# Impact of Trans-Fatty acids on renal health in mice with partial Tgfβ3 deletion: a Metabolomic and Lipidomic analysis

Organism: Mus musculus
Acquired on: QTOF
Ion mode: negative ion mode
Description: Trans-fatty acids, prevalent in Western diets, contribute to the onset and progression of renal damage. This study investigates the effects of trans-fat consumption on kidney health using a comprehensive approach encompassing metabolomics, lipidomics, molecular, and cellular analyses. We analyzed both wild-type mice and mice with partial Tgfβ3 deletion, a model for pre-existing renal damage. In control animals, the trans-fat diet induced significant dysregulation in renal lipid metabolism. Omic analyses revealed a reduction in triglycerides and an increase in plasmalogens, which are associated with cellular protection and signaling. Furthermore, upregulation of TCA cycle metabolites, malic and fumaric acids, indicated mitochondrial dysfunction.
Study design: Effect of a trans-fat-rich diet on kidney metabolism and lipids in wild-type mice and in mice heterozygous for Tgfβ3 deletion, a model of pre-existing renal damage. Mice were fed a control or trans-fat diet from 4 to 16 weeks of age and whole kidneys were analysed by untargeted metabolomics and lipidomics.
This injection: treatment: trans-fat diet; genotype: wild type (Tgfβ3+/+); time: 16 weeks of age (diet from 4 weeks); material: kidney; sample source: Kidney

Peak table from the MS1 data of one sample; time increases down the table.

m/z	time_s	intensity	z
219.871	1599	1.0e3	-
432.182	1599	1.0e3	-
447.974	1599	9.9e2	-
374.955	1600	1.2e3	-
470.837	1600	1.1e3	-
478.824	1600	1.1e3	-
607.039	1600	9.7e2	-
233.945	1601	1.2e3	-
962.134	1601	1.0e3	1
256.932	1601	9.7e2	-
116.928	1602	1.3e3	-
122.895	1602	1.2e3	-
508.874	1602	9.9e2	-
462.879	1603	1.6e3	-
276.897	1603	1.5e3	-
148.949	1603	1.3e3	-
151.894	1603	1.1e3	-
888.116	1603	1.1e3	-
97.946	1603	9.9e2	-
738.764	1604	1.0e3	-
678.789	1605	1.1e3	-
439.817	1605	1.0e3	-
157.999	1605	9.8e2	-
158.892	1606	3.4e3	-
129.867	1606	3.3e3	-
174.908	1606	1.6e3	-
384.863	1606	1.2e3	-
163.926	1607	2.7e3	-
688.759	1607	1.1e3	-
248.883	1609	2.1e3	-
98.939	1609	1.5e3	-
221.025	1609	1.3e3	-
900.948	1609	1.1e3	-
726.963	1609	1.1e3	-
556.813	1609	1.0e3	-
232.892	1610	1.4e3	-
297.827	1610	1.3e3	-
460.213	1610	1.1e3	-
676.966	1610	1.0e3	-
662.962	1611	1.2e3	-
340.204	1611	9.9e2	-
404.856	1612	1.6e3	-
141.888	1612	1.4e3	-
194.951	1612	1.2e3	-
178.911	1612	1.0e3	-
131.996	1613	1.2e3	-
233.941	1613	1.1e3	-
118.897	1613	1.1e3	-
229.917	1613	1.0e3	-
61.989	1614	9.9e2	-
203.941	1615	1.8e3	-
291.884	1615	1.3e3	-
303.861	1616	1.2e3	-
147.892	1616	1.1e3	-
303.882	1617	1.6e3	-
530.865	1617	1.0e3	-
610.807	1618	1.0e3	-
157.999	1618	1.0e3	-
148.947	1619	1.1e3	-
850.952	1619	1.0e3	-
243.890	1619	9.7e2	-
591.768	1620	1.2e3	-
321.892	1621	1.6e3	-
236.948	1621	1.2e3	-
122.931	1622	2.8e3	-
106.926	1623	9.7e2	-
137.873	1624	1.3e3	-
233.946	1624	1.2e3	-
478.824	1624	1.1e3	-
556.812	1624	9.8e2	-
457.786	1624	9.7e2	-
293.878	1625	1.2e3	-
511.823	1626	1.5e3	-
61.989	1626	1.1e3	-
393.171	1627	9.9e2	-
548.800	1627	9.8e2	-
105.014	1628	1.7e3	-
296.990	1628	1.2e3	-
84.939	1628	1.1e3	-
89.918	1629	1.1e3	-
443.830	1630	3.0e3	-
800.117	1630	1.1e3	-
352.924	1631	1.1e3	-
398.884	1631	1.1e3	-
954.104	1631	9.6e2	-
342.852	1632	1.8e3	-
269.130	1632	1.0e3	-
544.818	1632	1.0e3	-
232.891	1634	1.2e3	-
328.982	1635	1.2e3	-
217.952	1635	1.0e3	-
439.814	1636	1.3e3	-
303.861	1636	1.3e3	-
362.943	1636	1.0e3	-
339.874	1637	1.7e3	-
154.991	1637	1.0e3	-
128.899	1637	9.7e2	-
326.877	1638	1.3e3	-
330.896	1638	1.3e3	-
323.893	1638	1.1e3	-
